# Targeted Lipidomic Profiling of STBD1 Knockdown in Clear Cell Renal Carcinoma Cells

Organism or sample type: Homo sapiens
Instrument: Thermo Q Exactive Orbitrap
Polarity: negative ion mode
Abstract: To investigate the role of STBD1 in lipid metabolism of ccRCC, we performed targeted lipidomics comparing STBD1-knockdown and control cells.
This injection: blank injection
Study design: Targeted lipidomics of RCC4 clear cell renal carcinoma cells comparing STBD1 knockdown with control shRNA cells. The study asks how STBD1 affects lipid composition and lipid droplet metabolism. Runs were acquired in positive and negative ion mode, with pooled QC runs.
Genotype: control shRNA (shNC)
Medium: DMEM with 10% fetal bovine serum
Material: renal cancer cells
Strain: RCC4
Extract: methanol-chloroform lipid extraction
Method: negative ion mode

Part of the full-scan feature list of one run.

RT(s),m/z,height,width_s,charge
1203,431.7951,1.3e4,24,-
1203,427.8619,1.3e4,21,-
1203,703.7445,1.2e4,19,-
1203,633.7607,1.2e4,29,-
1203,497.1385,1.1e4,14,-
1203,210.0768,1.0e4,23,-
1203,271.9216,9.6e3,11,-
1205,616.7700,4.0e4,92,-
1205,666.6968,2.1e4,69,-
1205,577.7989,1.9e4,103,-
1205,285.2436,1.2e4,40,-
1206,490.8243,7.4e4,218,-
1206,386.9321,2.1e4,81,-
1206,555.8051,1.5e4,35,-
1206,756.7399,1.4e4,24,-
1206,271.1554,1.3e4,27,-
1206,348.8144,1.3e4,16,-
1206,604.8717,1.2e4,17,-
1206,378.9187,1.2e4,13,-
1206,205.0504,1.0e4,22,-
1208,356.8462,4.3e4,216,-
1208,249.7892,1.4e4,63,-
1208,596.7126,1.4e4,52,-
1208,571.8694,1.2e4,21,-
1209,482.1661,4.5e4,48,-
1209,459.8846,3.8e4,89,-
1209,420.0381,2.8e4,51,-
1209,616.2245,2.2e4,90,-
1209,509.8108,2.1e4,22,-
1209,428.0700,1.4e4,39,-
1209,277.1446,1.3e4,64,-
1209,508.7951,1.2e4,16,-
1209,332.8088,1.2e4,9,-
1211,286.8618,7.6e4,209,-
1211,298.8875,7.5e4,262,-
1211,558.8116,6.7e4,216,-
1211,548.7829,4.5e4,48,-
1211,223.8856,3.6e4,103,-
1211,684.7574,3.0e4,56,-
1211,484.1630,2.9e4,61,-
